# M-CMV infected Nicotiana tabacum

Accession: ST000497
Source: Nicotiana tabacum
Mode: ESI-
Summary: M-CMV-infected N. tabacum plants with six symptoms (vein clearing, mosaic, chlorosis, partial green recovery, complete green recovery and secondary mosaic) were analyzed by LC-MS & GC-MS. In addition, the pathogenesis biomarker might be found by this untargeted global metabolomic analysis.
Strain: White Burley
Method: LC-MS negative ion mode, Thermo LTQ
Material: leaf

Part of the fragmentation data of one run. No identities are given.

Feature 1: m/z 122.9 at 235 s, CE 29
58.8:16
59.8:35
77.8:30
90.7:19
103.9:20
104.9:27
122.9:999

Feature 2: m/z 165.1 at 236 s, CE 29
59.7:88
60.7:120
71.9:75
73.9:189
75.0:138
83.7:132
86.8:196
92.9:380
99.8:143
100.8:409
101.8:320
102.8:145
105.8:84
118.9:75
119.8:132
120.9:367
131.9:104
133.0:557
133.9:306
135.3:115
136.0:304
137.0:928
145.9:76
146.9:955
147.8:87
148.9:999
150.0:128
165.0:471

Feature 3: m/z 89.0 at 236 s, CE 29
87.9:244
88.8:999

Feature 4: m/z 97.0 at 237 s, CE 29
52.6:25
96.6:999

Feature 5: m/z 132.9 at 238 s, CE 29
89.0:8
114.9:34
133.0:999

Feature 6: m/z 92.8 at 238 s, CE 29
73.9:1
92.7:999

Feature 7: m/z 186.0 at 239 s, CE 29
89.9:116
90.9:175
91.8:198
92.9:204
93.8:53
110.7:66
116.0:175
116.9:99
121.8:177
122.9:178
123.9:387
124.8:272
133.8:54
135.0:85
136.0:75
141.0:184
141.8:57
145.9:115
147.0:471
147.9:451
149.1:116
154.0:80
155.1:93
156.1:43
165.9:337
166.9:999
167.9:437
185.9:48

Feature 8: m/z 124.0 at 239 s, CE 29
59.7:124
61.7:999
79.0:204
79.7:563
80.9:26
90.9:68
91.8:58
92.8:24
103.9:80
104.7:191
123.8:539

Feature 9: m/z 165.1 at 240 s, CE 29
59.6:69
60.9:101
73.8:320
74.9:154
86.7:146
92.9:302
99.9:72
100.8:320
101.8:99
102.9:85
114.9:58
118.0:67
118.9:75
119.9:59
121.0:438
132.0:96
132.8:449
133.9:202
135.0:81
135.9:292
136.9:775
138.0:83
146.2:89
146.9:939
147.8:216
148.9:999
149.9:165
164.9:482

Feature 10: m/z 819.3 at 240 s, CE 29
257.1:41
301.1:84
337.1:37
517.2:999
518.2:105
696.3:41
697.2:44
743.5:25
747.4:25
775.4:123
776.4:31
787.4:244
788.4:46

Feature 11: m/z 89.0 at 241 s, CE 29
87.9:162
88.8:999

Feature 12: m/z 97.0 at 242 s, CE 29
52.7:30
96.8:999

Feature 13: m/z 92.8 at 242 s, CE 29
91.9:115
93.0:999

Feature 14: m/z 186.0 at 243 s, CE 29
90.0:134
90.9:139
92.0:158
92.8:187
93.9:49
104.9:48
110.7:61
114.9:59
115.8:166
116.9:86
121.8:155
122.9:174
123.8:328
124.9:194
135.1:100
136.0:61
140.9:215
141.9:59
145.9:104
146.8:378
147.9:380
149.0:170
154.0:85
155.0:85
165.9:307
166.8:999
167.9:453
186.1:79

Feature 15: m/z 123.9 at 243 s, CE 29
59.8:50
61.8:999
79.5:772
90.9:97
96.7:36
103.8:98
104.9:137
123.9:781

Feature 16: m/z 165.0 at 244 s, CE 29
59.9:69
73.7:176
74.8:212
75.9:76
83.9:73
86.9:208
92.9:304
99.9:195
100.9:360
101.9:320
102.8:135
117.8:113
118.9:90
119.8:155
120.9:440
121.9:107
131.9:108
132.9:701
133.9:227
134.9:102
136.0:340
136.8:999
146.3:126
147.0:999
148.1:180
148.8:893
150.0:104
165.0:503

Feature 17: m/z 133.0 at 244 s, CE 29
100.7:12
114.0:9
114.9:29
132.9:999

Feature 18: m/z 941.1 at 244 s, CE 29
584.5:434
606.5:329
611.8:372
623.8:148
637.5:212
736.5:126
778.5:201
792.9:191
795.5:415
800.8:344
804.9:137
806.6:180
809.4:156
863.3:486
878.0:475
895.7:605
896.3:846
897.0:609
906.8:410
909.3:724
910.2:514
922.1:163
925.4:922
926.5:999

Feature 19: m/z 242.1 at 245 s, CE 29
181.1:659
182.1:70
224.2:70
225.0:999
226.1:127

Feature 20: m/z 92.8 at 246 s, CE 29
91.9:109
92.8:999

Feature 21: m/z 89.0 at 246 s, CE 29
74.9:3
88.8:999

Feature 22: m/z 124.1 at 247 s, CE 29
59.8:68
61.7:999
79.6:742
80.7:26
90.3:37
91.0:107
91.8:29
96.6:46
104.9:177
105.9:25
123.8:967

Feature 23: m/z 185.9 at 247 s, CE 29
72.9:69
89.9:98
90.9:193
91.8:212
92.9:230
93.8:70
102.7:58
115.9:154
116.8:140
120.8:63
121.8:136
122.8:161
123.9:311
124.9:354
134.1:64
135.0:74
136.0:120
140.9:314
145.8:98
146.9:449
147.9:346
149.0:161
153.9:65
155.0:115
165.3:140
165.9:378
166.9:999
167.9:653

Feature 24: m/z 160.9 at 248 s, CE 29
58.8:89
70.8:40
72.9:108
82.8:24
84.9:53
88.8:207
96.7:177
97.9:25
99.0:61
101.0:166
102.8:28
112.8:88
114.9:81
116.7:999
117.9:25
129.8:55
130.9:405
131.9:31
132.9:319
141.9:25
142.9:206
160.9:255

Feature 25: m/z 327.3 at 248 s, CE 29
155.0:22
165.0:25
171.0:999
172.0:110
177.1:21
193.1:21
201.1:150
209.2:56
211.0:183
212.2:30
213.1:23
221.1:77
227.2:22
229.1:349
230.3:40
239.1:121
247.1:43
273.3:31
290.3:41
291.2:440
292.3:72
307.1:28
308.1:35
309.2:256
310.2:45

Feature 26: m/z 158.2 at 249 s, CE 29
157.0:51
158.1:999

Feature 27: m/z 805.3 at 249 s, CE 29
682.4:36
773.4:999
774.4:186

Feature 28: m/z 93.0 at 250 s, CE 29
91.9:68
92.8:999

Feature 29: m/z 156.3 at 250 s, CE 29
155.0:169
156.0:999

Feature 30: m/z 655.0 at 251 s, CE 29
327.3:999

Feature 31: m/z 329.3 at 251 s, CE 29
155.9:32
166.1:36
171.0:196
172.1:182
178.1:32
185.1:43
194.1:61
198.0:35
209.1:90
210.1:189
211.2:300
212.1:469
213.2:45
221.0:89
222.1:175
228.3:40
229.2:500
230.1:999
231.2:136
239.0:87
240.0:179
248.2:89
274.1:88
291.3:33
292.2:850
293.2:98
310.1:307
311.2:45

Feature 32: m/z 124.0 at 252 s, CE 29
59.8:57
61.7:853
79.6:999
80.8:42
90.7:76
91.8:34
96.0:22
96.9:62
104.8:262
105.9:63
123.8:951

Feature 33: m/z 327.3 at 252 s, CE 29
155.1:57
165.0:51
171.1:773
172.1:55
183.2:45
185.1:65
193.1:52
197.1:46
200.3:35
201.0:102
209.0:145
211.2:429
212.1:46
221.0:171
222.1:29
227.1:38
229.1:999
230.2:120
239.0:180
240.2:40
247.2:65
273.1:71
291.2:875
292.2:182
307.3:57
308.5:42
309.3:461
310.4:76

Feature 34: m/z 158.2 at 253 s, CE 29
157.0:139
158.1:999

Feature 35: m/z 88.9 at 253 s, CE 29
74.9:2
88.8:999

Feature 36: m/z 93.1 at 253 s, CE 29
74.1:1
92.8:999

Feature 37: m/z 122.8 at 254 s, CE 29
59.8:24
77.8:38
78.8:20
81.0:5
83.9:1
90.8:40
93.9:9
96.7:10
103.9:18
104.9:13
108.0:4
122.8:999

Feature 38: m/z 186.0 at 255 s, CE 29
88.7:54
90.8:231
91.7:247
92.8:229
102.8:48
109.6:58
110.6:83
114.8:60
115.9:187
116.9:169
120.9:79
121.9:125
123.0:109
123.9:275
125.0:210
134.9:139
141.0:202
142.0:90
145.8:90
147.0:340
147.8:413
148.9:104
153.9:60
155.9:52
165.9:301
166.9:999
167.9:426
185.9:51

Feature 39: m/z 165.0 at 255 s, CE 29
60.8:105
73.8:224
74.8:194
83.9:80
84.9:102
86.9:160
88.8:63
90.9:89
92.9:377
99.8:102
100.9:281
101.9:278
102.9:160
117.8:67
118.8:103
119.8:117
120.8:332
131.8:126
133.0:434
133.9:84
135.3:116
136.1:216
136.9:817
146.9:999
147.9:85
148.9:677
149.9:97
164.9:369

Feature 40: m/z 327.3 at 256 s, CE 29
155.1:30
164.9:32
170.9:999
172.1:97
183.1:159
197.2:37
201.2:230
202.1:24
209.0:71
210.3:24
211.1:218
213.0:109
221.3:68
229.1:356
230.0:40
239.1:111
241.3:27
247.2:62
251.0:34
269.2:62
273.2:90
291.2:549
292.4:124
297.1:21
307.3:45
308.3:278
309.2:668
310.3:131

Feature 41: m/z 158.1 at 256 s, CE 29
157.1:158
158.1:999

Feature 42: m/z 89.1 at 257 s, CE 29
87.7:154
88.7:999

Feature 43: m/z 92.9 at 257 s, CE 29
72.9:1
92.8:999

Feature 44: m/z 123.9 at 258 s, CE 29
59.8:65
61.7:877
78.6:27
79.7:645
90.4:30
91.0:72
91.8:37
104.9:185
105.9:57
123.8:999

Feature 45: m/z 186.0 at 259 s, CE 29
88.8:47
89.9:76
90.9:136
91.7:235
92.9:189
102.8:46
110.7:67
114.9:54
115.9:95
116.9:83
120.6:47
121.8:105
122.8:167
123.9:370
124.9:279
135.0:68
136.0:59
140.9:183
145.9:127
146.9:331
147.9:360
148.8:171
154.0:62
154.9:131
165.8:409
166.9:999
167.9:484
185.9:46

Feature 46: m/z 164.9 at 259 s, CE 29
60.1:67
60.9:65
73.8:186
74.8:154
75.8:82
83.7:69
86.6:109
90.8:76
91.7:85
92.9:206
99.8:130
100.7:246
101.9:172
102.8:72
114.8:72
120.1:107
120.9:346
131.8:135
132.9:504
133.9:88
135.9:229
136.9:999
146.3:96
146.9:775
148.0:98
148.8:566
149.8:61
165.0:289

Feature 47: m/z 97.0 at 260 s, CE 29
52.6:36
96.8:999

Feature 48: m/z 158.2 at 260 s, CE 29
157.3:276
158.1:999

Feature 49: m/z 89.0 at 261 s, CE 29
74.9:2
88.7:999

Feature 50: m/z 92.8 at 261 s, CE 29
60.1:1
90.0:1
92.7:999

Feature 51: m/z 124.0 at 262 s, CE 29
59.8:108
60.7:32
61.8:999
79.6:828
81.0:20
90.8:131
92.6:45
94.8:30
96.8:68
103.9:69
104.9:178
123.7:989
